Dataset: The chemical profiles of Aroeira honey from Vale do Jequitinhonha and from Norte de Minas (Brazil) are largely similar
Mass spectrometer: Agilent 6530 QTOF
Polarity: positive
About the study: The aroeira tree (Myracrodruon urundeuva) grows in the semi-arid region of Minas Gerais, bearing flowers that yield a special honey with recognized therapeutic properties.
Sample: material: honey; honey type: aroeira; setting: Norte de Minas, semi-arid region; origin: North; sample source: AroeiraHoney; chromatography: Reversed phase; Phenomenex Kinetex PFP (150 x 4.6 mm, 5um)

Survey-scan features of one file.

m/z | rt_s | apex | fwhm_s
128.985 | 196 | 1.4e3 | 7
145.103 | 196 | 1.2e3 | 5
114.067 | 197 | 1.2e3 | 9
331.093 | 197 | 1.0e3 | 4
122.097 | 198 | 2.8e3 | 5
109.944 | 198 | 2.0e3 | 3
280.104 | 198 | 1.7e3 | 4
187.016 | 198 | 1.4e3 | 4
234.988 | 198 | 1.2e3 | 8
125.928 | 198 | 1.1e3 | 8
297.241 | 198 | 2.2e3 | 5
234.138 | 198 | 1.9e3 | 4
345.061 | 198 | 1.7e3 | 6
122.966 | 198 | 1.7e3 | 6
315.158 | 198 | 1.5e3 | 20
271.262 | 198 | 1.2e3 | 9
141.005 | 198 | 1.0e3 | 3
259.080 | 199 | 3.6e3 | 4
232.130 | 199 | 3.3e3 | 7
464.372 | 200 | 2.9e3 | 3
142.087 | 200 | 1.8e3 | 4
230.103 | 200 | 1.3e3 | 4
184.099 | 200 | 1.3e3 | 4
382.148 | 200 | 1.1e3 | 12
217.068 | 201 | 4.1e3 | 4
187.059 | 201 | 1.1e3 | 4
424.183 | 202 | 3.4e3 | 3
333.115 | 202 | 3.1e3 | 3
276.091 | 202 | 2.9e3 | 4
140.107 | 202 | 2.5e3 | 2
186.113 | 202 | 2.2e3 | 4
465.121 | 202 | 2.2e3 | 4
270.098 | 202 | 1.8e3 | 4
288.145 | 202 | 1.5e3 | 2
144.066 | 202 | 1.4e3 | 4
160.132 | 202 | 1.4e3 | 3
377.102 | 202 | 1.3e3 | 3
116.932 | 202 | 1.3e3 | 9
104.010 | 202 | 1.2e3 | 10
258.132 | 202 | 1.1e3 | 3
